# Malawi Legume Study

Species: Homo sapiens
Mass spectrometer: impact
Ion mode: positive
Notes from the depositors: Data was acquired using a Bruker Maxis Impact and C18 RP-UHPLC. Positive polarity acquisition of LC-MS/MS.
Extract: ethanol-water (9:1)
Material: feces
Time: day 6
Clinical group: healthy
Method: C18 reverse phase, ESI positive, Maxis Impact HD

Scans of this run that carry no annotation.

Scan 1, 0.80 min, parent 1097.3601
197.0962 ... 8
202.0509 ... 73
220.0616 ... 13
381.1122 ... 72
382.1157 ... 10
560.1750 ... 100
561.1747 ... 17
562.1722 ... 15
739.2343 ... 27
740.2389 ... 10

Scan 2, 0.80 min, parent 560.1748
83.0853 ... 9
119.9723 ... 5
122.0939 ... 34
197.0945 ... 7
202.0510 ... 100
203.0553 ... 9
220.0613 ... 43
346.0712 ... 5
381.1129 ... 33
382.1129 ... 6

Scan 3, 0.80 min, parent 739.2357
122.0941 ... 14
202.0511 ... 96
203.0521 ... 5
204.0490 ... 5
220.0612 ... 35
381.1125 ... 100
382.1165 ... 12
383.1161 ... 6
560.1743 ... 9
580.1536 ... 5

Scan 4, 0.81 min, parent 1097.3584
197.0948 ... 9
202.0509 ... 88
220.0610 ... 17
381.1128 ... 72
382.1166 ... 11
560.1743 ... 100
561.1767 ... 18
562.1732 ... 16
739.2349 ... 29
740.2398 ... 9

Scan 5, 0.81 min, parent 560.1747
83.0838 ... 5
122.0942 ... 29
202.0507 ... 100
203.0556 ... 5
220.0612 ... 31
221.0642 ... 6
381.1135 ... 34
382.1139 ... 6

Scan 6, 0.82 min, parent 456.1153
135.9372 ... 27
152.9604 ... 33
170.9747 ... 43
186.9445 ... 43
188.9859 ... 60
189.9695 ... 28
268.9466 ... 44
351.0182 ... 62
433.0965 ... 100
456.1154 ... 30

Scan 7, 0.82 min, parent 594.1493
100.1122 ... 31
152.9586 ... 20
153.9412 ... 14
188.9836 ... 12
250.9294 ... 23
268.9420 ... 47
333.0089 ... 20
351.0240 ... 36
433.1020 ... 20
594.1494 ... 100

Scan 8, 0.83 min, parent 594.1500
100.1102 ... 28
170.9737 ... 29
188.9856 ... 50
240.0017 ... 17
268.9422 ... 34
351.0217 ... 21
433.0982 ... 17
496.1804 ... 14
512.0738 ... 16
594.1485 ... 100

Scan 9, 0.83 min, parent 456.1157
135.9381 ... 22
152.9615 ... 17
153.9517 ... 25
170.9756 ... 44
188.9866 ... 63
189.9682 ... 36
268.9383 ... 41
351.0182 ... 37
433.0991 ... 100
434.1012 ... 27

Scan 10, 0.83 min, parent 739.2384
83.0844 ... 8
122.0943 ... 19
202.0507 ... 100
203.0544 ... 10
220.0623 ... 18
381.1131 ... 98
382.1175 ... 14
383.1073 ... 10
468.1404 ... 7
560.1711 ... 13

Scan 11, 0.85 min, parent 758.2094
100.1125 ... 39
224.0330 ... 47
250.9303 ... 23
268.9395 ... 45
351.0188 ... 42
403.0919 ... 20
433.1034 ... 38
594.1472 ... 100
595.1482 ... 27
596.1431 ... 24

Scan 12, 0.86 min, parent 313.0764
120.0815 ... 19
129.0690 ... 10
149.0597 ... 100
170.0220 ... 19
189.9709 ... 12
248.1315 ... 28
249.1316 ... 19
276.1203 ... 33
294.1324 ... 71
295.1352 ... 10

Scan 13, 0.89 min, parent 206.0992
118.0662 ... 4
132.0798 ... 4
144.0797 ... 18
146.0596 ... 51
159.0917 ... 16
188.0273 ... 4
188.0707 ... 100
189.0733 ... 20

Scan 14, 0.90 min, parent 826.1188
188.0676 ... 15
203.0563 ... 5
205.0975 ... 47
243.0474 ... 5
289.9385 ... 9
456.0014 ... 5
622.0275 ... 100
623.0336 ... 22
624.0336 ... 6
644.0104 ... 21

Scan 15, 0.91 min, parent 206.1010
118.0648 ... 16
130.0641 ... 5
132.0797 ... 5
143.0723 ... 5
144.0818 ... 16
146.0592 ... 36
147.0627 ... 7
159.0924 ... 5
188.0699 ... 100
189.0739 ... 11

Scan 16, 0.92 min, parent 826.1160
188.0706 ... 15
205.0965 ... 28
247.9374 ... 4
393.9789 ... 5
475.9895 ... 4
540.0140 ... 6
622.0307 ... 100
623.0272 ... 16
644.0083 ... 16

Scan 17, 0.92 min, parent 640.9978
101.0757 ... 34
195.0502 ... 38
203.9913 ... 32
216.9594 ... 30
257.0233 ... 28
354.9459 ... 34
363.4159 ... 30
517.9992 ... 32
602.0152 ... 39
640.9952 ... 100

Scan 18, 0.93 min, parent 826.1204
188.0691 ... 22
189.0751 ... 4
205.0965 ... 24
247.9477 ... 4
540.0060 ... 7
622.0267 ... 100
623.0303 ... 10
644.0217 ... 6

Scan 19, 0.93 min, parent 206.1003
118.0646 ... 8
132.0814 ... 6
144.0789 ... 10
146.0592 ... 38
159.0893 ... 7
170.0602 ... 5
188.0703 ... 100
189.0737 ... 13

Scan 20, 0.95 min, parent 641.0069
191.9567 ... 44
206.9802 ... 44
245.9459 ... 43
337.2331 ... 44
456.0040 ... 60
508.0324 ... 44
538.1754 ... 41
538.3510 ... 43
582.0340 ... 90
602.0182 ... 100

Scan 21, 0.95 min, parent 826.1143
146.0610 ... 8
188.0716 ... 30
189.0699 ... 6
205.0979 ... 35
393.9828 ... 6
477.9887 ... 6
621.9403 ... 7
622.0307 ... 100
623.0398 ... 25
644.0081 ... 19

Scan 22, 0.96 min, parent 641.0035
159.0439 ... 15
212.9184 ... 12
288.0135 ... 13
337.1016 ... 18
512.1017 ... 14
542.0068 ... 18
562.0057 ... 20
582.0162 ... 26
602.0191 ... 24
641.0071 ... 100

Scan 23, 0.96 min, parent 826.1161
146.0556 ... 7
188.0692 ... 31
203.0492 ... 8
205.0954 ... 38
393.9688 ... 7
540.0026 ... 17
558.0161 ... 14
622.0300 ... 100
623.0331 ... 15
643.9991 ... 11

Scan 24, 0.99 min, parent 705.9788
83.0236 ... 6
305.9959 ... 8
354.2265 ... 7
414.4852 ... 7
582.0032 ... 10
602.0212 ... 15
622.0288 ... 8
644.0125 ... 100
645.0191 ... 15
705.9764 ... 31

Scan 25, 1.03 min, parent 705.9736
84.9617 ... 8
184.0280 ... 9
445.2612 ... 9
479.9799 ... 9
526.8868 ... 9
602.0209 ... 30
603.0485 ... 11
644.0090 ... 100
645.0129 ... 21
705.9730 ... 28

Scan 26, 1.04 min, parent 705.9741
141.9881 ... 16
478.9751 ... 10
488.0763 ... 11
582.0268 ... 17
602.0280 ... 11
622.0199 ... 15
644.0110 ... 100
645.0073 ... 28
665.0299 ... 12
705.9828 ... 41

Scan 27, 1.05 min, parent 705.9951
281.9526 ... 7
335.0270 ... 8
353.9607 ... 8
569.0091 ... 9
599.9138 ... 9
602.0201 ... 14
643.9570 ... 16
644.0125 ... 100
645.0194 ... 13
705.9877 ... 64

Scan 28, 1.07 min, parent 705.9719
248.9777 ... 13
320.9883 ... 12
354.0229 ... 12
595.7201 ... 12
602.0211 ... 13
602.2126 ... 14
644.0115 ... 100
645.0095 ... 32
697.3557 ... 11
705.9816 ... 31

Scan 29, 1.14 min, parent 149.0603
86.0599 ... 8
105.0347 ... 22
122.0177 ... 10
132.0314 ... 7
135.0552 ... 8
138.0300 ... 10
149.0588 ... 100

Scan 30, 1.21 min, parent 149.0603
104.0037 ... 4
104.0550 ... 5
105.0316 ... 10
120.0469 ... 4
121.0234 ... 4
132.0015 ... 5
138.0444 ... 5
140.0159 ... 6
140.9531 ... 6
149.0593 ... 100

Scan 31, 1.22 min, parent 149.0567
78.9952 ... 5
84.9630 ... 4
100.0675 ... 9
105.0292 ... 23
121.0290 ... 8
132.0025 ... 24
134.0288 ... 6
143.9975 ... 7
146.9516 ... 5
149.0591 ... 100

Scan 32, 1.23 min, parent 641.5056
125.0327 ... 19
129.0541 ... 18
228.9133 ... 18
246.9147 ... 19
386.9581 ... 21
455.9755 ... 24
511.9812 ... 18
597.9475 ... 20
602.0175 ... 100
641.5137 ... 40

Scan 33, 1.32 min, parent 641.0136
143.9987 ... 18
288.9612 ... 17
316.9320 ... 19
373.9668 ... 19
403.9183 ... 18
510.3851 ... 19
521.9942 ... 23
529.1208 ... 20
602.0215 ... 100
603.0220 ... 37

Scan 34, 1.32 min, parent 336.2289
147.0094 ... 14
201.0447 ... 11
206.1154 ... 59
245.0369 ... 16
277.1716 ... 11
299.1713 ... 15
313.2112 ... 12
319.1286 ... 14
326.8378 ... 12
336.2307 ... 100

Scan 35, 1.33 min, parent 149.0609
78.9983 ... 6
101.0216 ... 7
105.0353 ... 20
122.0185 ... 5
130.0079 ... 6
132.0067 ... 11
138.0599 ... 9
149.0570 ... 100

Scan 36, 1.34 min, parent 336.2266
200.0753 ... 14
206.0212 ... 15
206.1159 ... 100
206.7892 ... 13
207.1224 ... 14
257.2334 ... 19
265.1429 ... 14
294.0554 ... 16
317.8427 ... 17
319.2029 ... 25

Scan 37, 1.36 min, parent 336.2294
107.0447 ... 14
159.9693 ... 7
164.0705 ... 8
165.0923 ... 8
206.1181 ... 48
232.9287 ... 7
267.0773 ... 10
294.8796 ... 7
296.9179 ... 10
336.2300 ... 100

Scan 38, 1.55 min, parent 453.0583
190.0490 ... 12
206.0163 ... 13
210.0433 ... 16
238.0420 ... 32
246.0097 ... 18
254.0354 ... 23
256.0495 ... 21
264.0176 ... 28
282.0279 ... 56
453.0576 ... 100

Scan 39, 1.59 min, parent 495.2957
133.0698 ... 6
155.1175 ... 19
264.0223 ... 9
351.1499 ... 7
357.0331 ... 6
395.0741 ... 6
434.1164 ... 6
485.7108 ... 6
493.2733 ... 6
495.2960 ... 100

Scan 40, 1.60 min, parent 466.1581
169.0964 ... 14
180.1100 ... 8
314.7390 ... 10
323.1670 ... 9
373.0674 ... 8
383.1815 ... 11
385.1567 ... 10
413.9977 ... 8
426.1444 ... 8
466.1626 ... 100

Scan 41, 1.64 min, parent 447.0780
121.0544 ... 8
135.0561 ... 8
156.0116 ... 23
191.9648 ... 8
252.9302 ... 10
254.1030 ... 9
285.0199 ... 100
287.0167 ... 20
326.0339 ... 9
447.0741 ... 11

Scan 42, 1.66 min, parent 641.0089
239.1801 ... 7
247.9289 ... 8
257.9493 ... 6
268.9262 ... 10
328.1056 ... 7
391.9824 ... 7
522.0093 ... 6
549.4759 ... 8
602.0200 ... 52
641.0046 ... 100

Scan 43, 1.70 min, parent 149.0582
84.9583 ... 6
104.0075 ... 8
105.0337 ... 10
109.0286 ... 7
122.0156 ... 5
123.0105 ... 7
126.9707 ... 5
130.0945 ... 11
149.0586 ... 100

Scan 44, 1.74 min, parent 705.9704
314.1805 ... 8
394.1362 ... 8
582.0325 ... 10
602.0228 ... 11
644.0092 ... 100
645.0089 ... 23
646.0067 ... 8
685.9796 ... 10
703.9949 ... 9
705.9798 ... 23

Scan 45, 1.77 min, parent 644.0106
284.1112 ... 2
459.2487 ... 2
475.0670 ... 2
477.9944 ... 2
581.9419 ... 2
601.2321 ... 2
602.0249 ... 10
641.0073 ... 21
641.4965 ... 8
644.0103 ... 100

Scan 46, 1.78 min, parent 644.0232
207.9580 ... 10
247.9386 ... 14
334.9582 ... 10
519.9965 ... 10
602.0204 ... 23
640.9432 ... 18
641.0041 ... 100
641.3064 ... 11
641.5091 ... 36
642.0170 ... 14

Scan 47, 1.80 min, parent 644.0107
212.9116 ... 2
238.8974 ... 2
455.9860 ... 3
602.0182 ... 7
603.0140 ... 2
617.9600 ... 1
640.9995 ... 14
641.5086 ... 3
641.9886 ... 2
644.0107 ... 100

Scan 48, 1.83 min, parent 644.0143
526.5380 ... 3
582.0226 ... 7
602.0274 ... 21
603.0125 ... 3
639.9526 ... 4
640.9454 ... 4
641.0050 ... 16
641.4927 ... 4
641.5250 ... 4
644.0114 ... 100

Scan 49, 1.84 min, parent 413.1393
120.0679 ... 13
125.1004 ... 8
136.0608 ... 20
137.0593 ... 10
162.0415 ... 19
179.1002 ... 7
281.0998 ... 100
282.1084 ... 19
360.0131 ... 7
402.0258 ... 10

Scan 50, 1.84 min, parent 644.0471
126.0294 ... 22
144.0678 ... 19
160.9924 ... 20
562.0031 ... 22
602.0234 ... 47
603.0255 ... 42
622.0313 ... 30
640.9989 ... 100
641.0540 ... 25
642.0024 ... 76

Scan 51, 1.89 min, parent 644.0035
210.9114 ... 3
311.9444 ... 3
555.0988 ... 3
582.0129 ... 3
602.0231 ... 12
603.0208 ... 4
617.9578 ... 3
641.0009 ... 11
641.4975 ... 5
644.0124 ... 100

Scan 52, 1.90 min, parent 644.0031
246.9188 ... 4
316.9355 ... 3
371.9724 ... 3
392.6559 ... 3
517.9974 ... 5
602.0242 ... 21
641.0043 ... 29
641.3169 ... 4
641.5054 ... 10
644.0113 ... 100

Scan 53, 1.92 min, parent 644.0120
211.1110 ... 4
371.9618 ... 4
455.9872 ... 6
460.9819 ... 4
501.9992 ... 5
542.0038 ... 4
580.2200 ... 5
602.0164 ... 11
641.0065 ... 19
644.0094 ... 100

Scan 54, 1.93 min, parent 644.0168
78.0862 ... 3
333.9575 ... 4
336.9578 ... 3
562.0110 ... 5
601.9072 ... 3
602.0239 ... 17
617.9644 ... 4
641.0087 ... 15
642.0069 ... 3
644.0077 ... 100

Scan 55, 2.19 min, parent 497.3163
155.1170 ... 9
220.0276 ... 14
289.0956 ... 10
327.9991 ... 10
344.0567 ... 9
362.2524 ... 19
377.2567 ... 18
433.1790 ... 12
493.2395 ... 10
497.3117 ... 100

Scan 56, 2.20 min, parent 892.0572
156.0103 ... 15
157.0152 ... 4
245.9377 ... 5
271.0311 ... 59
272.0337 ... 5
540.0056 ... 10
622.0272 ... 100
623.0319 ... 14

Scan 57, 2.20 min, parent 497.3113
84.0814 ... 9
129.1382 ... 10
201.0469 ... 16
210.0733 ... 8
266.0432 ... 8
363.0017 ... 13
368.1317 ... 8
377.2496 ... 13
474.5148 ... 11
497.3103 ... 100

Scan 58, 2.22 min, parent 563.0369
271.0247 ... 12
293.0146 ... 100
294.0100 ... 13
295.0219 ... 13
310.9869 ... 7
311.0222 ... 10
362.9670 ... 10
471.1857 ... 8
515.2000 ... 8
561.1860 ... 7

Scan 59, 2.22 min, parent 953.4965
187.1084 ... 44
254.1542 ... 13
337.1030 ... 13
355.1960 ... 30
356.1918 ... 12
367.2041 ... 23
502.5514 ... 12
553.2963 ... 31
554.2875 ... 12
953.4900 ... 100

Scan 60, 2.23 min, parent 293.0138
99.0808 ... 9
107.0334 ... 10
130.0587 ... 10
162.0527 ... 10
186.8706 ... 11
215.9151 ... 10
236.0930 ... 10
270.0177 ... 10
271.9250 ... 10
293.0117 ... 100
